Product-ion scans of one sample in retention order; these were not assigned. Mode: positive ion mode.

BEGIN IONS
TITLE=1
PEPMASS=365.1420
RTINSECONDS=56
167.0764 37
173.0454 29
183.0716 37
183.0908 35
210.0771 30
233.0630 100
233.0952 38
247.0874 33
282.1092 34
299.1376 34
305.1393 40
307.0889 35
313.2373 33
347.1249 42
END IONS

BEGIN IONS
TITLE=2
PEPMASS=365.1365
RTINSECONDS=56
167.0579 67
183.1080 57
185.0349 61
195.0952 76
205.1132 65
208.8529 59
226.0650 57
233.1145 100
247.1273 63
251.0955 56
281.1142 67
330.1109 61
340.2504 70
342.2495 72
END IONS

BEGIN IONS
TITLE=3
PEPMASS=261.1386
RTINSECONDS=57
127.0790 46
147.1142 41
164.9145 42
189.1242 38
197.1303 100
198.1161 33
199.0472 46
216.0224 24
220.0750 28
237.0257 43
237.0551 32
237.0814 54
237.2364 28
243.1326 34
END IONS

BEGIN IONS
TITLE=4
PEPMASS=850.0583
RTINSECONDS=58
175.9932 13
223.0997 15
271.9491 12
299.9280 11
409.9609 12
424.0041 12
456.9594 13
528.8120 12
563.9838 14
675.9784 34
676.0320 12
808.0252 100
809.0316 23
850.0582 42
END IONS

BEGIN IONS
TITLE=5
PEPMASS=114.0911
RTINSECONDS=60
113.0130 31
113.0534 28
113.9589 39
114.0534 28
114.0857 100
END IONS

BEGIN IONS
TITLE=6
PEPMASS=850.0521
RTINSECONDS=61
175.9597 14
213.0991 13
289.1192 11
289.9403 10
292.1285 11
297.8917 13
319.9265 13
432.9570 11
675.8833 11
675.9635 12
676.0099 12
807.8424 14
807.9963 100
808.9785 10
END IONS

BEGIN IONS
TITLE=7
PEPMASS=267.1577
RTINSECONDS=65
83.0862 100
95.0739 49
113.1098 35
129.0950 40
183.0966 30
185.0789 43
191.1409 33
207.1075 34
215.1513 30
217.1956 34
227.1925 35
246.1065 52
249.1423 38
265.1527 32
END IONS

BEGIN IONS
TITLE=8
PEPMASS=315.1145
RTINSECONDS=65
105.0355 14
130.0465 10
149.0587 100
183.0901 17
249.2161 14
255.1289 11
261.0460 16
268.1554 14
275.1497 12
281.0940 12
286.0410 15
288.0473 11
288.0823 11
313.1473 10
END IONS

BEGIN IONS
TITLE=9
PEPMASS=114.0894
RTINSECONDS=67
113.0892 20
113.9676 5
114.0896 100
114.1329 12
END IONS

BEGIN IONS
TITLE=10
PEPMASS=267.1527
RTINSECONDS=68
114.9203 48
137.1203 100
207.0970 54
224.8899 14
225.0239 78
227.0887 47
230.8932 77
239.1370 60
249.0850 53
END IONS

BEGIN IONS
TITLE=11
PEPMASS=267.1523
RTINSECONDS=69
95.0857 75
139.1133 100
169.1243 51
237.2195 86
END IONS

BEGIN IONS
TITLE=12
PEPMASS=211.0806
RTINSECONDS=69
105.0350 33
127.1511 26
149.0638 100
178.1097 23
182.2045 24
193.0995 24
193.1470 18
203.0282 22
END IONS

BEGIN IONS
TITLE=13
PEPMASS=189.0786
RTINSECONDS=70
84.0680 42
105.9389 14
144.0615 43
144.9785 16
146.0466 31
146.0679 26
153.0735 29
161.0737 9
166.9578 8
167.9552 16
189.0787 100
END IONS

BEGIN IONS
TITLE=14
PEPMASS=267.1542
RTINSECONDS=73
121.1077 46
169.0791 44
179.0594 37
183.1066 61
195.1737 41
224.1987 42
227.1193 100
232.1470 50
237.1591 52
242.9154 43
248.2237 38
249.1013 66
249.1808 52
251.1245 82
END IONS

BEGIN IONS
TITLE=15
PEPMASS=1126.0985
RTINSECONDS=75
171.0706 3
188.0676 40
189.0703 10
205.0947 100
206.0982 8
207.0986 3
227.9258 3
281.0850 3
327.9775 3
677.9701 3
783.9797 3
790.9734 3
922.0036 26
923.0221 11
END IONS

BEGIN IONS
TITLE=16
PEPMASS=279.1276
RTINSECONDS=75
84.0410 51
94.0631 45
134.0509 32
150.0430 23
157.0887 26
159.0978 29
163.1075 20
185.0828 14
255.0415 25
279.1272 100
END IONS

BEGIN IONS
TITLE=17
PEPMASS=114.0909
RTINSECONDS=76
90.9482 20
114.0942 100
END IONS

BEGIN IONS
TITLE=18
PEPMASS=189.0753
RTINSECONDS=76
118.0607 22
129.9763 8
143.0685 28
146.0554 100
161.9978 22
166.9706 39
170.0585 22
187.1120 16
END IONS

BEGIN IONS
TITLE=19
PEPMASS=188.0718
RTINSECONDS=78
109.0710 7
115.0400 5
118.0712 8
119.0660 5
123.9443 7
126.0944 5
144.0724 6
144.0879 9
146.0445 8
146.0721 14
170.0354 5
170.0566 9
171.0582 7
188.0731 100
END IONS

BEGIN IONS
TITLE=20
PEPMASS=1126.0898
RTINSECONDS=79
142.0764 3
188.0758 38
189.0870 13
190.0707 3
205.1005 100
206.1022 25
207.1040 4
318.8300 3
658.8792 4
921.9110 10
922.0109 16
922.0714 16
922.1647 4
923.0007 8
END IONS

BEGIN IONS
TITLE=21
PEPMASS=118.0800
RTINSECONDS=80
90.9427 100
END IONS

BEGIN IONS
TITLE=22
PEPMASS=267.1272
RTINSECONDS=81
123.1113 87
173.1158 100
177.0542 74
180.1460 97
183.0828 48
192.1625 69
202.1427 31
232.1109 42
233.2589 68
249.1499 56
250.0538 18
262.0366 48
END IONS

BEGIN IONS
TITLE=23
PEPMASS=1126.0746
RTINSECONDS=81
188.0667 31
189.0616 18
205.0328 7
205.0832 100
205.1205 40
209.0665 6
249.0488 6
545.9595 8
921.9068 24
921.9724 30
922.0071 25
922.0675 24
922.9785 11
923.0449 9
END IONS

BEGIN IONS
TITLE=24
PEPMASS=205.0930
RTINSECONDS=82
132.1127 3
146.0431 4
146.0767 6
147.0895 3
159.0802 5
170.0198 2
170.0588 3
170.0990 2
171.0765 3
188.0086 13
188.0570 100
188.1015 39
189.0664 7
189.0961 8
END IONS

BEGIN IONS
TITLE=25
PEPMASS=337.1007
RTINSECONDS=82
101.0136 76
188.0732 100
189.0637 78
213.9755 47
266.0656 99
286.7752 19
294.9614 46
313.9666 40
335.2320 62
335.2537 51
END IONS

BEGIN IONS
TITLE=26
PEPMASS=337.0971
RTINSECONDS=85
99.0500 100
156.1668 88
176.0563 51
177.0509 55
188.0598 25
188.1060 58
297.1467 65
321.1988 26
335.1887 33
END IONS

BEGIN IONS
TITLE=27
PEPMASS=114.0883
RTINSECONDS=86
113.0586 5
114.0850 100
END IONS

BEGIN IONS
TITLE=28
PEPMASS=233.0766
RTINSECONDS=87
91.0486 7
162.9582 7
169.1550 9
198.1364 9
207.1063 6
208.9624 7
208.9883 6
209.0577 10
209.9978 8
217.1136 8
229.0410 7
229.9318 6
233.0739 100
END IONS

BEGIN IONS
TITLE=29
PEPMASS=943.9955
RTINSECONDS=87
189.0699 14
233.0818 8
249.0721 6
256.0453 10
459.9875 7
501.1804 8
511.0782 6
583.1594 10
637.0148 5
640.2789 6
684.8658 14
691.7684 9
751.9895 7
943.9968 100
END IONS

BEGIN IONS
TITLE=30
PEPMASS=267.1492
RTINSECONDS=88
85.0886 10
110.0761 14
137.1154 9
166.0815 18
183.1018 6
191.1863 22
227.0642 12
227.1817 4
238.9469 19
249.0861 24
267.1524 100
END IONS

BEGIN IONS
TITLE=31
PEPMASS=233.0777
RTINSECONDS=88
157.0889 74
188.0769 74
188.9772 57
197.1081 100
215.0999 44
END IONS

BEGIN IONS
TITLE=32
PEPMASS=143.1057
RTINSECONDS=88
97.0980 11
125.0939 60
143.1039 100
END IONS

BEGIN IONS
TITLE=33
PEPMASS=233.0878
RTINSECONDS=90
125.9525 96
137.1391 96
163.0908 88
171.1093 77
188.1348 100
211.0538 97
END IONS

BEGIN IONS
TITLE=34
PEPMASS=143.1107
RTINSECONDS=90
97.1061 41
102.9727 4
107.0937 36
114.9647 31
125.0955 33
126.1048 17
143.1135 100
END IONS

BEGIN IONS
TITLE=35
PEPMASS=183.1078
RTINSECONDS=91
97.9806 6
101.0634 7
113.9608 5
125.0691 5
131.9447 6
131.9809 5
141.9618 7
159.9737 23
160.9837 6
165.0641 8
165.1301 6
170.0622 6
177.9872 7
183.1051 100
END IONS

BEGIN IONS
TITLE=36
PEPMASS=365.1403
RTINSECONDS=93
181.0796 6
227.2870 2
299.1271 6
306.2632 6
337.1566 10
338.2060 3
339.2213 7
341.1731 12
342.1422 7
363.1208 7
365.1372 100
END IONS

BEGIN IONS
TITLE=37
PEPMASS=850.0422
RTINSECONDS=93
194.0046 11
205.0592 8
245.9300 12
275.9732 10
277.9649 9
287.0135 9
328.9725 8
349.9991 9
543.9594 9
675.9675 11
675.9997 9
808.0037 100
809.0247 27
850.0485 37
END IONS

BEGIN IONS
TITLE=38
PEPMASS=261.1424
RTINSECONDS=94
132.1035 43
145.0876 20
151.0799 12
153.1150 25
156.0814 11
160.0497 26
171.0958 4
173.0636 16
181.0889 15
181.1234 9
198.1107 35
243.0395 29
261.1408 100
END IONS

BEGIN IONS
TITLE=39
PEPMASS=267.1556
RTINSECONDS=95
121.0880 7
125.1288 10
137.1341 11
171.1332 10
191.0975 11
196.8222 2
199.0903 11
209.1868 11
231.0944 11
233.2119 8
249.1308 12
251.1149 8
267.1557 100
END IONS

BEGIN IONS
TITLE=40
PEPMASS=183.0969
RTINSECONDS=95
97.9670 5
115.9792 3
123.0782 4
131.9717 5
140.9587 3
149.0635 5
159.9648 34
160.9625 2
165.0890 5
177.9760 12
183.0961 100
END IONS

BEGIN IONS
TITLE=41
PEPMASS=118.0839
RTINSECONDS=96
117.0689 15
118.0577 4
118.0865 100
118.1224 19
END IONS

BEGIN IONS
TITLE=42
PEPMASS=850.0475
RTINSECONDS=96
225.1003 17
299.9303 8
319.9424 7
328.9702 10
329.9760 9
436.9556 7
451.9445 10
471.9480 8
563.9666 8
614.9641 8
655.9570 7
675.9781 27
807.9970 100
808.9997 26
END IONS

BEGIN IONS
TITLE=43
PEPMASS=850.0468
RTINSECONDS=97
229.9215 10
297.9398 10
355.0819 11
359.0413 13
367.0215 10
413.1260 13
458.9026 13
563.9648 13
675.9713 33
808.0115 100
808.9871 10
809.0276 19
810.0397 13
811.0284 11
END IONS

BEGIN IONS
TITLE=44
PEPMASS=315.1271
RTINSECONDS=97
105.0223 19
134.0436 14
149.0599 100
194.0592 18
198.1004 14
212.1674 15
221.0679 5
239.0641 13
247.0195 17
261.1372 17
275.1803 9
299.1502 17
313.1533 10
313.2338 18
END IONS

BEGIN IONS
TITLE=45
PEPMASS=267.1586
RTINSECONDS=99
109.0945 22
110.0725 20
127.0702 13
160.9863 16
192.9888 14
213.2026 8
223.1289 15
225.1085 23
228.9579 11
233.0675 22
233.2346 15
251.1786 10
251.2258 7
267.1613 100
END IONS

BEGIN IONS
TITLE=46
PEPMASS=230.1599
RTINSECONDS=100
86.0946 97
95.0820 26
99.0814 48
116.0689 100
159.9649 38
184.1290 28
END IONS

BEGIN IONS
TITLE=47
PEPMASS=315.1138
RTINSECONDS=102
105.0385 13
149.0565 100
150.0562 33
194.1277 25
199.1422 30
209.0933 27
261.1447 21
274.0438 12
290.1871 12
293.8743 17
299.1347 22
313.0579 13
313.1663 20
313.2302 13
END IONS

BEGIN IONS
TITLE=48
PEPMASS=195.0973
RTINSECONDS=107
153.0453 17
164.0656 22
170.9720 32
173.0012 24
178.1699 7
195.1001 100
END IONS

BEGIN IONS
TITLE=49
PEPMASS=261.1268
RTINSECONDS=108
119.0786 38
179.1509 100
181.1191 66
182.1452 17
188.1134 38
226.1152 52
242.2570 11
243.1503 89
244.9299 47
245.0656 26
245.0959 42
END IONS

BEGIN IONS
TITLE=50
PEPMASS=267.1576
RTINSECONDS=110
91.0560 26
95.0488 14
119.0587 25
181.1217 16
181.1578 13
183.1012 18
239.0325 20
248.1653 15
267.1543 100
END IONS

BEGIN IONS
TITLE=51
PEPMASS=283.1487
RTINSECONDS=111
109.0621 21
116.0640 23
165.0022 27
177.1659 26
180.1538 29
195.1222 22
223.1032 28
237.1393 27
243.2011 23
257.0247 20
264.1699 33
266.2581 24
267.1656 22
283.1471 100
END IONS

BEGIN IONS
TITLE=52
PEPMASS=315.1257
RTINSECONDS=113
104.1030 28
105.0303 17
116.0710 24
149.0634 100
190.9875 21
209.0782 18
216.1375 15
228.0712 25
236.0231 15
268.0435 16
270.0897 49
281.0737 26
295.1902 21
297.1670 24
END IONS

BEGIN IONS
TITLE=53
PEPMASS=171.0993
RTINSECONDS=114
102.0128 10
135.1169 24
149.9389 12
153.0197 9
171.0962 100
END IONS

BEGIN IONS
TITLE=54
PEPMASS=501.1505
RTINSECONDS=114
117.0524 38
198.0837 69
210.0499 54
252.9831 21
254.1670 54
260.0389 100
301.1614 34
309.0985 45
313.1535 28
317.0776 51
343.2089 41
436.1585 45
457.2315 20
486.1420 66
END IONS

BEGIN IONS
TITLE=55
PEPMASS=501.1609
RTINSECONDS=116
181.0851 12
183.1028 18
209.0577 14
259.0569 5
279.1328 6
291.0821 7
299.1706 9
300.1524 9
300.1972 12
307.9052 8
441.2938 12
443.2395 13
473.1307 15
501.1628 100
END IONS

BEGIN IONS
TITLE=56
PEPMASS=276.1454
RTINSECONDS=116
99.9876 23
116.0377 47
162.0404 100
172.0673 19
183.1697 26
201.1596 14
231.1493 30
237.1095 16
248.0829 17
253.0798 19
257.1595 16
257.2477 20
258.2603 26
276.1420 59
END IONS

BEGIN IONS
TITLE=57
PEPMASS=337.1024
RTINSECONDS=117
123.0474 6
155.0536 5
179.0910 5
187.0787 5
249.1172 4
277.1351 5
283.1532 5
301.1434 5
320.1401 5
335.1242 5
335.1902 3
335.2601 3
337.1073 100
END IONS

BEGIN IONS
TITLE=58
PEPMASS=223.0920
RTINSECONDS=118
101.0542 11
164.0789 7
186.0457 9
190.0701 14
207.0974 7
223.0912 100
END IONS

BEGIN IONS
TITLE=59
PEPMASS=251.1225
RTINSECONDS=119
117.0909 14
121.0302 10
123.0802 6
155.1049 6
188.9633 6
223.0928 5
230.0085 7
235.1589 4
245.0407 5
245.1161 8
251.1236 100
END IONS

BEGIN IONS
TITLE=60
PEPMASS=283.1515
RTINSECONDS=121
95.0461 9
112.9531 8
129.0486 11
151.1095 8
159.0345 9
167.0675 17
223.0984 7
225.1109 7
226.2261 8
243.2307 18
247.2341 9
265.0987 8
270.0421 6
283.1502 100
END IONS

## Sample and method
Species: Homo sapiens
Mass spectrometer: maXis
Preparation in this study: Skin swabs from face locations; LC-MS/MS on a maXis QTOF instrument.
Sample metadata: material: facial skin swab; time: day 1, 0 hours after first use; treatment: Colgate facial cleanser
Data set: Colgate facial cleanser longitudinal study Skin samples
